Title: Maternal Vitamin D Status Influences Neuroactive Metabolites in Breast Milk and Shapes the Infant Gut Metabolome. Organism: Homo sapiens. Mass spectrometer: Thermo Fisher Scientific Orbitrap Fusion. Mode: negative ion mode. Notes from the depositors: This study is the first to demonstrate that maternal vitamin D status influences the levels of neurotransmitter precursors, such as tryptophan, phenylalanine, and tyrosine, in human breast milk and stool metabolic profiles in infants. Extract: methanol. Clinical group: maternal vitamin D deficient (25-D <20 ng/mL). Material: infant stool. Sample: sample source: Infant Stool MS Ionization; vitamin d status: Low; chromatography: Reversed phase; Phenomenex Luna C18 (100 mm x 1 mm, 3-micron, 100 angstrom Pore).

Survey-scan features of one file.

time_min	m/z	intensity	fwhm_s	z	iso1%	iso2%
29.86	576.9557	1.1e5	6	1	12	-
29.86	362.9872	2.8e4	3	-	-	-
29.86	509.3619	1.9e4	4	1	21	-
29.86	362.9430	1.6e4	3	-	-	-
29.89	457.2262	1.5e4	11	1	28	-
29.91	116.9285	1.0e5	2	-	-	-
29.91	202.0711	1.9e4	5	-	-	-
29.97	202.0716	1.6e4	4	-	-	-
29.98	362.9824	6.0e4	11	-	-	-
29.98	318.9903	3.9e4	18	-	-	-
29.98	116.9285	1.1e5	3	-	-	-
29.98	135.8947	1.7e4	12	-	-	-
29.99	362.9555	7.0e4	4	1	9	-
30.00	132.9234	5.2e4	7	-	-	-
30.01	318.9684	5.2e4	18	-	-	-
30.01	112.9855	3.1e4	5	-	-	-
30.03	115.9207	1.1e5	2	-	-	-
30.06	362.9829	6.7e4	5	-	-	-
30.06	407.1892	3.5e4	5	-	-	-
30.08	176.8433	3.5e4	3	-	-	-
30.09	100.9335	9.9e4	3	-	-	-
30.09	362.9557	9.3e4	6	-	-	-
30.09	112.9855	3.6e4	8	-	-	-
30.09	117.0192	3.5e4	4	-	-	-
30.09	408.9748	2.0e4	9	-	-	-
30.09	101.9337	2.0e4	29	-	-	-
30.09	162.9824	1.9e4	14	-	-	-
30.09	134.8948	9.1e4	4	-	-	-
30.11	362.9828	7.1e4	11	-	-	-
30.12	132.9234	5.1e4	6	-	-	-
30.12	117.9286	1.7e4	10	-	-	-
30.13	362.9563	9.5e4	13	1	9	-
30.14	318.9907	4.4e4	8	-	-	-
30.15	362.9585	8.4e4	6	1	10	-
30.15	318.9684	5.7e4	8	-	-	-
30.15	362.9900	2.2e4	12	-	-	-
30.19	115.9206	1.1e5	2	-	-	-
30.20	100.9335	1.0e5	4	-	-	-
30.20	112.9855	2.8e4	5	-	-	-
30.22	318.9684	4.6e4	12	-	-	-
30.26	100.9335	1.0e5	8	-	-	-
30.29	115.9207	1.1e5	4	-	-	-
30.29	134.8946	6.2e4	5	-	-	-
30.30	202.0713	1.8e4	4	-	-	-
30.34	132.9234	4.4e4	5	-	-	-
30.34	116.9208	1.9e4	57	-	-	-
30.34	202.0710	1.6e4	8	-	-	-
30.37	362.9830	8.4e4	5	-	-	-
30.37	318.9905	4.6e4	14	-	-	-
30.38	134.8946	8.7e4	8	-	-	-
30.41	202.0715	1.5e4	7	-	-	-
30.44	362.9560	9.6e4	15	-	-	-
30.44	132.9234	5.3e4	4	-	-	-
30.44	318.9695	4.8e4	12	-	-	-
30.44	117.0192	4.5e4	3	-	-	-
30.44	112.9855	3.5e4	17	-	-	-
30.44	476.9625	1.6e4	4	-	-	-
30.48	132.9234	4.5e4	4	-	-	-
30.49	116.9284	1.0e5	2	-	-	-
30.49	101.9337	1.8e4	9	-	-	-
30.53	369.1732	7.3e4	7	1	17	-
30.53	136.8916	3.0e4	9	-	-	-
30.54	202.0711	1.8e4	2	-	-	-
30.57	202.0716	1.6e4	8	-	-	-
30.60	100.9335	1.0e5	4	-	-	-
30.61	117.0192	4.1e4	3	-	-	-
30.62	362.9556	9.6e4	14	-	-	-
30.62	362.9580	8.2e4	5	-	-	-
30.62	132.9234	5.7e4	16	-	-	-
30.62	101.9337	1.9e4	12	-	-	-
30.65	100.9335	1.1e5	3	-	-	-
30.66	362.9825	8.3e4	16	-	-	-
30.66	134.8946	7.8e4	7	-	-	-
30.66	318.9884	4.5e4	5	-	-	-
30.66	202.0832	2.4e4	3	-	-	-
30.66	136.8920	2.1e4	4	-	-	-
30.66	202.0845	1.8e4	22	-	-	-
30.67	576.9558	9.7e4	5	-	-	-
30.67	318.9905	5.2e4	5	-	-	-
30.67	318.9683	5.1e4	6	-	-	-
30.67	296.9777	5.6e4	38	-	-	-
30.67	618.4842	3.0e4	5	-	-	-
30.70	144.9234	1.1e5	2	-	-	-
30.70	617.4818	6.4e4	9	-	-	-
30.70	362.9477	2.4e4	12	-	-	-
30.72	100.9335	8.9e4	2	-	-	-
30.72	117.9286	1.8e4	30	-	-	-
30.73	202.0718	1.8e4	2	-	-	-
30.75	117.9286	1.6e4	43	-	-	-
30.78	362.9830	8.7e4	11	-	-	-
30.80	362.9559	1.2e5	9	-	-	-
30.80	318.9686	5.4e4	9	-	-	-
30.81	318.9906	4.1e4	7	-	-	-
30.84	132.9234	4.5e4	2	-	-	-
30.86	576.9557	1.0e5	9	-	-	-
30.86	158.0823	5.3e4	10	1	7	-
30.86	112.9855	4.5e4	13	-	-	-
30.86	144.0666	2.6e4	12	-	-	-
30.86	476.9625	1.9e4	7	-	-	-
30.88	116.9285	1.1e5	2	-	-	-
30.89	364.9164	2.4e4	7	-	-	-
30.89	361.0375	2.3e4	7	-	-	-
30.89	202.0712	2.0e4	5	-	-	-
30.90	100.9336	9.7e4	3	-	-	-
30.92	362.9828	8.4e4	6	-	-	-
30.92	318.9906	5.0e4	4	-	-	-
30.95	144.9234	9.8e4	3	-	-	-
30.97	100.9335	8.3e4	2	-	-	-
30.97	132.9234	4.2e4	2	-	-	-
30.97	162.9824	1.9e4	19	-	-	-
31.00	100.9335	8.3e4	2	-	-	-
31.01	362.9818	6.0e4	2	-	-	-
31.01	617.4817	5.4e4	5	-	-	-
31.01	318.9687	5.2e4	8	-	-	-
31.02	362.9830	7.1e4	5	-	-	-
31.02	132.9234	4.4e4	6	-	-	-
31.03	318.9905	3.6e4	5	-	-	-
31.03	202.0847	1.6e4	14	-	-	-
31.03	202.0718	1.6e4	2	-	-	-
31.10	115.9207	1.1e5	3	-	-	-
31.12	318.9685	4.5e4	6	-	-	-
31.13	362.9557	7.2e4	8	-	-	-
31.13	318.9905	3.5e4	7	-	-	-
31.14	362.9583	5.4e4	7	-	-	-
31.14	112.9855	3.2e4	5	-	-	-
31.14	177.0404	1.7e4	2	-	-	-
31.15	144.9234	1.1e5	4	-	-	-
31.15	100.9335	1.0e5	4	-	-	-
31.15	362.9829	7.5e4	5	-	-	-
31.15	408.9748	1.7e4	3	-	-	-
31.17	115.9206	1.1e5	1	-	-	-
31.17	100.9337	4.2e4	4	-	-	-
31.21	364.9168	1.9e4	2	-	-	-
31.22	361.0370	1.9e4	2	-	-	-
31.22	362.9827	7.1e4	9	-	-	-
31.22	362.9423	1.6e4	2	-	-	-
31.25	112.9855	3.5e4	16	-	-	-
31.26	144.9234	1.1e5	3	-	-	-
31.27	576.9556	1.1e5	2	-	-	-
31.27	617.4817	7.4e4	6	-	-	-
31.27	362.9584	6.6e4	11	-	-	-
31.27	318.9683	5.2e4	6	-	-	-
31.27	318.9906	4.3e4	9	-	-	-
31.31	318.9906	4.4e4	6	-	-	-
31.32	134.8946	2.9e4	14	-	-	-
31.33	318.9684	4.2e4	11	-	-	-
31.35	362.9828	5.7e4	8	-	-	-
31.35	132.9234	4.7e4	21	-	-	-
31.36	202.0716	1.8e4	10	-	-	-
31.38	100.9335	1.1e5	7	-	-	-
31.38	117.0192	4.1e4	7	-	-	-
31.41	318.9903	3.1e4	3	-	-	-
31.44	134.8946	3.6e4	3	-	-	-
31.48	318.9905	4.0e4	5	-	-	-
31.50	364.9168	2.5e4	2	-	-	-
31.50	361.0371	2.5e4	2	-	-	-
31.50	101.9336	1.7e4	3	-	-	-
31.50	117.9286	1.6e4	8	-	-	-
31.52	318.9915	3.3e4	5	-	-	-
31.53	362.9556	7.7e4	20	-	-	-
31.53	100.9336	5.6e4	3	-	-	-
31.53	318.9685	4.9e4	6	-	-	-
31.53	134.8946	4.2e4	6	-	-	-
31.53	476.9625	1.7e4	5	-	-	-
31.53	132.8678	1.6e4	7	-	-	-
31.54	362.9826	7.0e4	17	-	-	-
31.54	362.9573	6.6e4	14	-	-	-
31.55	100.9335	1.2e5	6	-	-	-
31.56	362.9853	5.3e4	7	-	-	-
31.60	134.8946	5.1e4	6	-	-	-
31.61	362.9556	6.7e4	8	-	-	-
31.62	100.9335	1.1e5	10	-	-	-
31.62	112.9855	4.3e4	15	-	-	-
31.62	101.9336	1.6e4	3	1	10	-
31.62	318.9911	3.0e4	3	-	-	-
31.65	202.0715	1.9e4	5	-	-	-
31.65	116.9208	1.8e4	33	-	-	-
31.68	362.9840	5.7e4	4	-	-	-
31.68	362.9894	2.0e4	6	-	-	-
31.68	177.0405	1.8e4	6	-	-	-
31.69	202.0716	1.8e4	3	-	-	-
31.76	362.9827	5.3e4	7	-	-	-
31.76	134.8946	5.0e4	4	-	-	-
31.76	318.9904	3.1e4	7	-	-	-
31.76	418.9731	2.3e4	9	-	-	-
31.76	476.9625	1.7e4	2	-	-	-
31.77	576.9557	7.3e4	4	1	15	-
31.77	362.9556	5.9e4	9	-	-	-
31.77	362.9586	5.2e4	5	-	-	-
31.77	318.9685	5.0e4	13	-	-	-
31.77	318.9703	3.5e4	5	-	-	-
31.79	318.9907	3.1e4	18	-	-	-
31.80	362.9829	6.1e4	11	-	-	-
31.86	134.8946	4.3e4	5	-	-	-
31.88	132.9234	4.1e4	2	-	-	-
31.88	202.0715	2.1e4	5	-	-	-
31.90	101.9336	2.0e4	14	1	10	-
31.90	117.9286	1.6e4	19	-	-	-
31.92	132.9234	5.7e4	4	-	-	-
31.92	362.9554	5.4e4	7	-	-	-
31.92	116.9208	1.9e4	17	-	-	-
31.93	134.8946	6.0e4	2	-	-	-
31.94	202.0844	1.8e4	20	-	-	-
31.96	132.9234	5.8e4	12	-	-	-
31.98	112.9855	2.9e4	6	-	-	-
31.99	176.8433	6.1e4	8	-	-	-
31.99	178.8404	3.7e4	11	-	-	-
31.99	593.4058	1.9e4	6	1	42	-
31.99	509.3619	1.7e4	5	1	37	-
31.99	473.2826	1.7e4	5	-	-	-
32.01	178.8428	6.2e4	12	-	-	-
32.01	362.9564	4.6e4	7	-	-	-
32.01	117.0192	4.1e4	2	-	-	-
32.01	180.8400	3.6e4	8	-	-	-
32.03	362.9558	6.0e4	7	-	-	-
32.03	362.9831	4.8e4	7	-	-	-
32.03	318.9688	3.6e4	3	-	-	-
32.08	135.8947	1.7e4	9	-	-	-
32.10	519.3907	1.1e5	9	1	27	6
32.10	381.1947	8.8e4	9	1	16	-
32.10	429.2132	7.0e4	17	1	21	-
32.10	439.3063	4.9e4	9	1	23	-
32.10	567.5353	4.5e4	7	1	32	-
32.10	613.5592	2.6e4	7	1	46	-
32.10	325.1840	1.7e4	9	-	-	-
32.11	100.9335	1.1e5	7	-	-	-
32.11	375.2932	6.2e4	8	-	-	-
32.11	194.9059	2.4e4	10	-	-	-
32.11	231.9317	1.9e4	10	-	-	-
32.11	117.9286	1.6e4	6	-	-	-
32.14	318.9690	2.9e4	15	-	-	-
32.14	202.0712	1.9e4	6	-	-	-
32.16	116.9286	1.1e5	3	-	-	-
32.16	117.9286	1.7e4	7	-	-	-
32.17	132.9234	5.4e4	6	-	-	-
32.17	318.9704	1.8e4	9	-	-	-
32.17	364.9163	1.5e4	4	-	-	-
32.18	362.9559	5.0e4	6	-	-	-
32.18	362.9577	4.7e4	3	-	-	-
32.18	112.9855	3.4e4	9	-	-	-
32.18	101.9336	2.0e4	8	-	-	-
32.18	145.9235	1.9e4	7	-	-	-
32.18	176.8433	6.8e4	11	-	-	-
32.18	136.8916	5.7e4	15	-	-	-
32.18	362.9847	5.0e4	2	-	-	-
32.18	117.0192	3.7e4	5	1	8	-
32.18	362.9875	2.8e4	3	-	-	-
32.27	362.9836	4.7e4	2	-	-	-
32.27	362.9876	2.0e4	1	-	-	-
32.28	135.8947	2.4e4	7	-	-	-
32.31	136.8916	6.4e4	8	-	-	-
32.32	178.8404	4.8e4	24	-	-	-
32.32	180.8401	4.8e4	23	-	-	-
32.32	117.0192	3.8e4	4	1	6	-
32.33	132.9234	5.6e4	6	-	-	-
32.34	362.9825	5.1e4	4	-	-	-
32.34	112.9855	4.0e4	12	-	-	-
32.34	117.9286	1.9e4	12	-	-	-
32.34	101.9337	1.9e4	6	-	-	-
32.34	162.9824	1.6e4	4	-	-	-
32.37	362.9827	4.1e4	4	-	-	-
32.38	135.8947	1.7e4	9	-	-	-
32.39	409.2049	5.6e4	8	1	21	-
32.39	362.9583	4.7e4	9	-	-	-
32.39	318.9686	3.8e4	7	-	-	-
32.39	318.9706	3.2e4	4	-	-	-
32.39	318.9902	2.7e4	8	-	-	-
32.39	509.3619	2.0e4	6	1	32	-
32.39	473.2826	1.9e4	10	-	-	-
32.40	318.9906	2.4e4	14	-	-	-
32.43	202.0715	1.8e4	3	-	-	-
32.46	132.9234	5.4e4	6	-	-	-
32.47	162.9824	2.4e4	9	-	-	-
32.48	144.0666	3.0e4	4	-	-	-
32.48	576.9557	6.2e4	6	-	-	-
32.48	117.0192	5.9e4	4	-	-	-
32.48	176.8433	4.6e4	8	-	-	-
32.48	101.9336	2.1e4	5	1	10	-
32.48	362.9871	1.9e4	4	-	-	-
32.48	117.9286	1.8e4	11	-	-	-
32.49	132.9234	5.4e4	4	-	-	-
32.49	318.9686	2.7e4	10	-	-	-
32.51	362.9577	3.8e4	2	-	-	-
32.51	202.0710	1.8e4	4	-	-	-
32.52	101.9336	2.2e4	6	-	-	-
32.53	134.8946	8.4e4	5	-	-	-
32.53	362.9555	5.6e4	10	-	-	-
32.57	362.9870	2.0e4	6	-	-	-
32.58	117.0192	5.4e4	3	-	-	-
32.58	177.0405	1.7e4	3	-	-	-
32.59	100.9336	1.1e5	3	-	-	-
32.59	144.0666	2.4e4	9	-	-	-
32.61	101.9336	1.6e4	2	-	-	-
32.61	318.9899	2.3e4	3	-	-	-
32.62	176.8433	4.1e4	5	-	-	-
32.62	618.4842	3.7e4	2	-	-	-
32.62	418.9731	2.7e4	13	-	-	-
32.63	318.9905	2.3e4	9	-	-	-
32.64	202.0714	2.0e4	9	-	-	-
32.66	162.9824	2.0e4	14	-	-	-
32.67	117.0192	8.0e4	7	-	-	-
32.67	158.0823	6.3e4	6	1	7	-
32.67	362.9827	5.5e4	6	-	-	-
32.67	362.9800	3.6e4	4	-	-	-
32.67	144.0666	3.1e4	5	-	-	-
32.67	177.0405	2.7e4	4	-	-	-
32.67	244.9854	2.2e4	10	-	-	-
32.67	117.9286	1.8e4	3	-	-	-
32.67	408.9748	1.8e4	6	-	-	-
32.67	362.9559	4.9e4	5	-	-	-
32.68	132.9234	5.9e4	7	-	-	-
32.69	101.9337	2.0e4	7	-	-	-
32.69	132.8678	1.5e4	28	-	-	-
32.72	362.9561	4.4e4	12	-	-	-
32.72	318.9693	2.8e4	6	-	-	-
32.76	101.9336	1.9e4	4	1	10	-
32.77	117.9286	2.1e4	7	-	-	-
32.80	134.8946	9.1e4	3	-	-	-
32.80	100.9336	9.0e4	4	-	-	-
32.80	318.9905	2.8e4	11	-	-	-
32.81	202.0709	1.9e4	10	-	-	-
32.81	101.9336	1.7e4	2	-	-	-
32.81	202.0847	1.6e4	4	-	-	-
32.83	576.9557	6.5e4	2	-	-	-
32.83	132.9234	5.2e4	4	-	-	-
32.84	362.9826	3.5e4	10	-	-	-
32.84	318.9689	2.3e4	13	-	-	-
32.86	132.9234	4.9e4	2	-	-	-
32.87	202.0844	1.6e4	15	-	-	-
32.89	362.9554	3.8e4	10	-	-	-
32.90	100.9335	1.2e5	5	-	-	-
32.92	362.9586	4.9e4	6	-	-	-
32.92	112.9855	4.2e4	15	-	-	-
32.92	101.9337	2.1e4	5	-	-	-
32.94	202.0716	1.8e4	4	-	-	-
32.98	117.0192	4.2e4	4	-	-	-
32.98	117.9286	1.9e4	17	-	-	-
32.98	318.9685	1.8e4	12	-	-	-
33.00	362.9556	3.7e4	4	-	-	-
33.00	362.9834	2.7e4	12	-	-	-
33.00	101.9336	2.2e4	8	-	-	-
33.00	202.0718	1.6e4	2	-	-	-
33.00	100.9335	1.1e5	5	-	-	-
33.01	473.2825	1.8e4	6	1	34	-
33.04	134.8946	6.5e4	7	-	-	-
33.04	158.0823	5.0e4	6	-	-	-
33.06	132.9234	5.9e4	10	-	-	-
33.07	144.9235	1.1e5	2	-	-	-
33.07	162.9824	1.9e4	20	-	-	-
33.09	362.9563	3.2e4	5	-	-	-
33.11	144.9235	7.9e4	4	-	-	-
33.11	202.0712	1.8e4	8	-	-	-
33.12	362.9828	3.2e4	3	-	-	-
33.14	116.9284	1.1e5	4	-	-	-
33.16	100.9335	9.1e4	3	-	-	-
33.17	362.9556	3.1e4	8	-	-	-
33.17	202.0714	1.6e4	5	-	-	-
33.20	202.0716	1.7e4	2	-	-	-
33.22	144.9234	1.1e5	7	-	-	-
33.22	100.9335	8.4e4	10	-	-	-
33.22	117.0192	6.3e4	2	1	4	-
33.22	144.0666	2.2e4	2	-	-	-
33.22	202.0846	2.1e4	22	-	-	-
33.23	362.9834	2.1e4	6	-	-	-
33.26	134.8946	4.4e4	3	-	-	-
33.26	418.9731	1.8e4	3	-	-	-
33.27	362.9560	3.2e4	3	-	-	-
33.28	116.9286	8.7e4	3	-	-	-
33.33	115.9206	9.4e4	4	-	-	-
33.33	576.9557	4.1e4	3	-	-	-
33.33	618.4843	3.6e4	5	-	-	-
33.34	362.9845	1.6e4	2	-	-	-
33.34	202.0718	1.8e4	2	-	-	-
33.36	115.9206	1.0e5	2	-	-	-
33.39	202.0713	1.8e4	3	-	-	-
33.40	116.9284	1.0e5	6	-	-	-
33.41	617.4816	8.8e4	3	-	-	-
33.41	362.9819	1.6e4	3	-	-	-
33.42	116.9286	6.8e4	2	-	-	-
33.42	202.0711	1.6e4	6	-	-	-
33.47	116.9285	6.6e4	4	-	-	-
33.47	100.9335	6.2e4	2	-	-	-
33.47	117.0192	3.8e4	4	-	-	-
33.47	362.9556	1.8e4	5	-	-	-
33.52	116.9284	7.9e4	3	-	-	-
33.52	117.0192	4.1e4	2	-	-	-
33.52	132.9234	2.7e4	11	-	-	-
33.52	177.0404	1.8e4	2	-	-	-
33.53	362.9559	2.4e4	6	-	-	-
33.56	617.4816	1.0e5	4	1	46	10
33.56	158.0823	6.7e4	2	1	7	-
33.56	576.9556	6.1e4	3	1	16	-
33.56	144.0666	2.8e4	3	-	-	-
33.56	418.9731	2.2e4	4	-	-	-
33.56	473.2825	2.1e4	3	-	-	-
33.56	362.9827	1.6e4	4	-	-	-
33.60	144.9234	8.7e4	4	-	-	-
33.62	116.9284	8.8e4	9	-	-	-
33.62	362.9556	2.0e4	6	-	-	-
33.63	202.0716	2.1e4	5	-	-	-
